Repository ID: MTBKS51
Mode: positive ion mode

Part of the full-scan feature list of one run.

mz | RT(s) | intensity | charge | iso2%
495.457 | 891 | 6.8e1 | - | -
505.438 | 891 | 5.8e1 | - | -
618.568 | 891 | 4.9e1 | - | -
503.415 | 891 | 4.3e1 | - | -
697.257 | 891 | 4.2e1 | - | -
528.408 | 892 | 1.2e2 | - | -
469.434 | 892 | 7.1e1 | - | -
519.450 | 892 | 6.2e1 | - | -
604.556 | 892 | 5.3e1 | - | -
600.514 | 892 | 4.3e1 | - | -
537.503 | 892 | 4.2e1 | - | -
440.339 | 892 | 7.7e1 | - | -
535.480 | 892 | 5.1e1 | - | -
576.527 | 893 | 7.7e1 | 1 | -
512.400 | 893 | 6.6e1 | - | -
523.478 | 893 | 4.9e1 | - | -
646.593 | 893 | 4.2e1 | - | -
464.406 | 894 | 1.1e2 | - | -
481.437 | 894 | 8.6e1 | - | -
580.554 | 894 | 6.5e1 | - | -
600.429 | 894 | 5.9e1 | - | -
606.565 | 894 | 5.2e1 | - | -
634.596 | 894 | 5.2e1 | - | -
145.956 | 894 | 5.1e1 | - | -
586.438 | 894 | 4.4e1 | - | -
477.406 | 894 | 4.2e1 | - | -
411.347 | 894 | 4.2e1 | - | -
270.274 | 894 | 1.4e2 | - | -
456.440 | 894 | 8.2e1 | - | -
616.557 | 894 | 4.8e1 | - | -
790.548 | 894 | 4.8e1 | - | -
465.403 | 895 | 6.6e1 | - | -
549.491 | 895 | 5.1e1 | - | -
421.338 | 895 | 4.5e1 | - | -
570.440 | 895 | 1.1e2 | 1 | -
490.416 | 895 | 1.1e2 | - | -
614.467 | 895 | 1.1e2 | - | -
483.451 | 895 | 7.9e1 | - | -
524.492 | 895 | 7.9e1 | - | -
545.457 | 895 | 5.4e1 | - | -
599.411 | 895 | 5.0e1 | - | -
340.177 | 895 | 4.3e1 | - | -
496.463 | 896 | 1.2e2 | - | -
608.582 | 896 | 6.1e1 | - | -
102.127 | 896 | 5.7e1 | - | -
659.475 | 896 | 4.3e1 | - | -
394.334 | 896 | 4.3e1 | - | -
284.285 | 896 | 1.2e2 | - | -
518.456 | 896 | 1.1e2 | - | -
563.515 | 896 | 8.3e1 | - | -
476.402 | 896 | 8.0e1 | - | -
408.349 | 896 | 5.7e1 | - | -
584.461 | 896 | 5.4e1 | - | -
115.965 | 896 | 5.1e1 | - | -
630.572 | 896 | 4.8e1 | - | -
526.416 | 897 | 1.2e2 | 1 | -
546.478 | 897 | 9.6e1 | - | -
563.522 | 897 | 8.8e1 | - | -
521.466 | 897 | 7.2e1 | - | -
531.443 | 897 | 5.5e1 | - | -
609.254 | 897 | 5.1e1 | - | -
538.499 | 897 | 8.8e1 | - | -
467.419 | 897 | 7.1e1 | - | -
450.396 | 897 | 6.6e1 | - | -
616.439 | 897 | 5.7e1 | - | -
488.404 | 897 | 5.6e1 | - | -
632.576 | 897 | 4.9e1 | - | -
500.400 | 897 | 4.7e1 | - | -
435.352 | 897 | 4.2e1 | - | -
575.499 | 897 | 4.2e1 | - | -
506.451 | 898 | 1.6e2 | - | -
540.521 | 898 | 6.1e1 | 1 | -
574.510 | 898 | 5.8e1 | - | -
596.575 | 898 | 5.6e1 | - | -
557.453 | 898 | 5.1e1 | - | -
142.989 | 898 | 4.8e1 | - | -
636.616 | 898 | 4.5e1 | - | -
512.395 | 898 | 7.0e1 | - | -
551.497 | 898 | 5.3e1 | - | -
561.493 | 898 | 4.7e1 | - | -
567.547 | 898 | 4.6e1 | - | -
466.425 | 899 | 1.5e2 | - | -
532.461 | 899 | 1.1e2 | - | -
529.409 | 899 | 6.1e1 | - | -
381.195 | 899 | 4.9e1 | - | -
761.454 | 899 | 4.6e1 | - | -
448.374 | 899 | 4.4e1 | - | -
580.546 | 899 | 7.9e1 | - | -
337.314 | 899 | 5.7e1 | - | -
499.379 | 899 | 4.5e1 | - | -
638.249 | 900 | 8.3e1 | - | -
584.468 | 900 | 7.0e1 | - | -
578.537 | 900 | 7.9e1 | - | -
574.501 | 900 | 7.0e1 | - | -
465.394 | 900 | 6.9e1 | - | -
442.426 | 900 | 6.8e1 | - | -
511.480 | 900 | 5.0e1 | - | -
439.384 | 900 | 4.8e1 | - | -
632.587 | 900 | 4.7e1 | - | -
552.520 | 901 | 8.7e1 | - | -
519.453 | 901 | 7.1e1 | - | -
635.233 | 901 | 6.7e1 | - | -
554.440 | 901 | 4.9e1 | - | -
703.503 | 901 | 4.4e1 | - | -
655.249 | 901 | 9.0e1 | - | -
560.487 | 901 | 7.7e1 | - | -
619.226 | 901 | 7.5e1 | - | -
685.219 | 901 | 6.8e1 | - | -
445.317 | 901 | 6.1e1 | - | -
571.444 | 901 | 5.4e1 | - | -
514.421 | 901 | 5.3e1 | - | -
487.363 | 901 | 5.3e1 | - | -
511.488 | 901 | 5.1e1 | - | -
426.382 | 901 | 5.0e1 | - | -
616.428 | 901 | 4.8e1 | - | -
555.431 | 901 | 4.2e1 | - | -
528.401 | 902 | 1.4e2 | - | -
671.243 | 902 | 1.3e2 | - | -
566.535 | 902 | 9.9e1 | - | -
619.235 | 902 | 8.8e1 | - | -
625.265 | 902 | 8.3e1 | - | -
703.234 | 902 | 7.0e1 | 1 | -
591.537 | 902 | 4.2e1 | - | -
460.375 | 902 | 4.1e1 | - | -
438.376 | 902 | 1.1e2 | - | -
687.242 | 902 | 1.1e2 | - | -
670.235 | 902 | 9.8e1 | - | -
507.457 | 902 | 8.6e1 | - | -
589.517 | 902 | 5.1e1 | - | -
575.497 | 902 | 5.0e1 | - | -
689.249 | 902 | 4.5e1 | - | -
593.559 | 902 | 4.4e1 | - | -
577.518 | 903 | 4.8e1 | - | -
504.439 | 903 | 1.4e2 | - | -
658.484 | 903 | 9.4e1 | - | -
424.359 | 903 | 9.2e1 | - | -
516.438 | 903 | 8.8e1 | - | -
422.358 | 903 | 7.2e1 | - | -
672.244 | 903 | 6.4e1 | - | -
442.421 | 903 | 6.3e1 | - | -
380.318 | 903 | 5.4e1 | - | -
553.528 | 903 | 5.2e1 | - | -
619.577 | 903 | 5.2e1 | - | -
656.247 | 903 | 4.2e1 | - | -
504.433 | 904 | 1.2e2 | - | -
189.999 | 904 | 8.0e1 | - | -
621.605 | 904 | 7.7e1 | - | -
291.258 | 904 | 6.8e1 | - | -
545.461 | 904 | 6.4e1 | - | -
689.241 | 904 | 5.2e1 | - | -
636.599 | 904 | 5.1e1 | - | -
309.291 | 904 | 4.3e1 | - | -
562.510 | 904 | 1.1e2 | - | -
556.441 | 904 | 9.8e1 | 1 | -
529.417 | 904 | 6.9e1 | - | -
463.389 | 904 | 4.6e1 | - | -
652.226 | 904 | 4.4e1 | - | -
550.510 | 905 | 1.1e2 | - | -
635.223 | 905 | 8.3e1 | - | -
590.535 | 905 | 7.8e1 | - | -
794.471 | 905 | 6.8e1 | 1 | -
331.274 | 905 | 6.6e1 | - | -
618.560 | 905 | 6.1e1 | - | -
565.523 | 905 | 6.0e1 | - | -
239.233 | 905 | 4.2e1 | - | -
658.491 | 905 | 1.2e2 | - | -
654.239 | 905 | 1.1e2 | - | -
440.343 | 905 | 1.1e2 | - | -
583.417 | 905 | 1.0e2 | - | -
502.410 | 905 | 8.5e1 | - | -
547.479 | 905 | 8.2e1 | - | -
469.435 | 905 | 7.3e1 | - | -
680.160 | 905 | 7.3e1 | - | -
462.390 | 905 | 6.6e1 | - | -
422.352 | 905 | 6.2e1 | - | -
488.401 | 905 | 5.6e1 | - | -
760.538 | 905 | 5.6e1 | - | -
688.234 | 905 | 5.2e1 | - | -
270.273 | 905 | 4.8e1 | - | -
509.472 | 906 | 9.5e1 | - | -
608.585 | 906 | 6.7e1 | - | -
659.197 | 906 | 6.7e1 | - | -
423.332 | 906 | 6.5e1 | - | -
621.835 | 906 | 6.1e1 | - | -
1263.460 | 906 | 4.4e1 | 1 | -
426.388 | 906 | 4.2e1 | - | -
614.467 | 906 | 1.4e2 | - | -
440.346 | 906 | 1.3e2 | - | -
410.342 | 906 | 9.7e1 | - | -
636.228 | 906 | 7.4e1 | - | -
443.323 | 906 | 4.9e1 | - | -
801.444 | 906 | 4.8e1 | - | -
675.176 | 906 | 4.7e1 | - | -
313.263 | 907 | 1.4e2 | - | -
745.465 | 907 | 9.4e1 | - | -
594.569 | 907 | 8.8e1 | - | -
622.835 | 907 | 8.4e1 | - | -
479.421 | 907 | 7.8e1 | - | -
571.456 | 907 | 7.7e1 | - | -
762.171 | 907 | 7.1e1 | - | -
